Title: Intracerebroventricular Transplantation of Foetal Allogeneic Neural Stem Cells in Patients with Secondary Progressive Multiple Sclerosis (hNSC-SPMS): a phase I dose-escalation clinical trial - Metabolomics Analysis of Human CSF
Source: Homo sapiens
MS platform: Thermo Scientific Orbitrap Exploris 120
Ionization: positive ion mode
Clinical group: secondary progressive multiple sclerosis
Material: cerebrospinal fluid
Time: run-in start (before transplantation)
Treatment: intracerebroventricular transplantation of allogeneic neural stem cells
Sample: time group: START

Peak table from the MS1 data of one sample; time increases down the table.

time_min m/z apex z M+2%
0.09 100.1123 4.9e4 - -
0.09 277.9046 4.5e4 - -
0.09 390.1116 4.5e4 - -
0.09 596.1379 4.3e4 - -
0.09 121.0649 4.4e5 - -
0.10 112.5197 9.8e4 - -
0.10 303.9211 4.9e4 - -
0.10 392.0908 4.7e4 - -
0.10 342.3085 4.3e4 - -
0.10 467.8014 1.0e5 - -
0.11 143.9589 1.9e5 - -
0.11 74.0601 4.4e4 - -
0.11 186.9562 5.1e5 - -
0.11 165.9829 1.1e5 - -
0.11 98.0162 1.1e5 - -
0.11 466.8175 5.8e4 - -
0.11 139.9822 5.4e4 - -
0.11 95.0857 4.6e4 - -
0.12 115.9642 3.2e5 - -
0.12 112.5195 9.9e4 - -
0.12 89.0022 4.7e4 - -
0.12 240.9520 4.4e4 - -
0.12 120.0269 4.8e4 - -
0.12 156.0655 4.7e4 - -
0.12 112.0209 4.3e4 - -
0.13 118.0294 4.2e4 - -
0.13 183.1015 5.9e4 - -
0.13 298.2458 5.1e4 - -
0.13 170.1175 4.3e4 - -
0.14 485.8121 8.0e4 - -
0.14 333.2908 5.2e4 - -
0.14 174.9566 5.1e4 - -
0.15 113.0295 7.0e4 - -
0.15 508.1887 5.2e4 - -
0.15 78.5004 5.0e4 - -
0.16 121.0649 4.4e5 - -
0.16 181.9957 6.6e4 - -
0.16 143.9590 1.6e5 - -
0.16 69.0698 5.0e4 - -
0.16 102.5529 4.4e4 - -
0.17 101.0117 1.3e5 - -
0.19 282.2508 4.3e4 - -
0.20 101.0117 1.7e5 - -
0.20 630.1925 6.4e4 - -
0.21 68.9935 5.5e5 - -
0.21 227.9828 4.3e4 - -
0.22 119.0294 9.6e4 - -
0.22 112.5198 7.8e4 - -
0.23 113.0295 5.5e4 - -
0.25 255.3755 9.3e4 - -
0.25 259.4019 4.5e4 - -
0.25 292.3757 1.2e5 - -
0.25 159.9648 1.2e5 - -
0.26 119.0294 7.5e4 - -
0.26 373.1048 5.4e4 - -
0.26 69.9937 4.9e4 - -
0.27 266.8835 8.4e4 - -
0.27 338.3419 4.5e4 - -
0.27 100.5129 7.1e4 - -
0.27 116.0528 4.9e4 - -
0.27 291.3781 4.9e4 - -
0.27 114.0915 4.4e4 - -
0.28 87.5057 5.8e4 - -
0.28 149.9559 1.8e5 - -
0.28 89.0022 4.4e4 - -
0.29 275.8889 1.0e5 - -
0.29 150.0142 4.2e4 - -
0.29 88.5033 4.6e4 - -
0.29 239.2006 4.3e4 - -
0.30 109.5243 5.2e4 - -
0.30 68.9935 4.4e5 - -
0.31 191.0013 4.9e4 - -
0.31 338.3419 4.4e4 - -
0.32 101.0116 1.1e5 - -
0.32 116.0528 4.3e4 - -
0.32 119.0293 6.8e4 - -
0.33 156.9660 2.1e5 - -
0.33 74.0600 4.7e4 - -
0.33 158.9722 4.2e4 - -
0.34 119.0294 9.9e4 - -
0.34 101.0116 1.0e5 - -
0.34 236.9387 5.6e4 - -
0.34 78.5005 4.9e4 - -
0.34 201.1121 4.5e4 - -
0.35 243.1591 4.6e4 - -
0.36 141.0547 4.5e4 - -
0.36 112.5198 7.0e4 - -
0.36 113.0295 5.4e4 - -
0.36 69.0698 4.3e4 - -
0.37 87.5056 5.9e4 - -
0.38 119.0295 9.7e4 - -
0.38 73.0647 4.4e4 - -
0.38 111.0442 4.4e4 - -
0.38 100.0141 3.0e5 - -
0.38 85.0285 5.3e4 - -
0.39 177.9671 5.0e4 - -
0.39 120.0270 4.7e4 - -
0.39 258.8865 4.2e4 - -
0.40 303.8838 1.6e5 - -
0.40 181.9959 7.6e4 - -
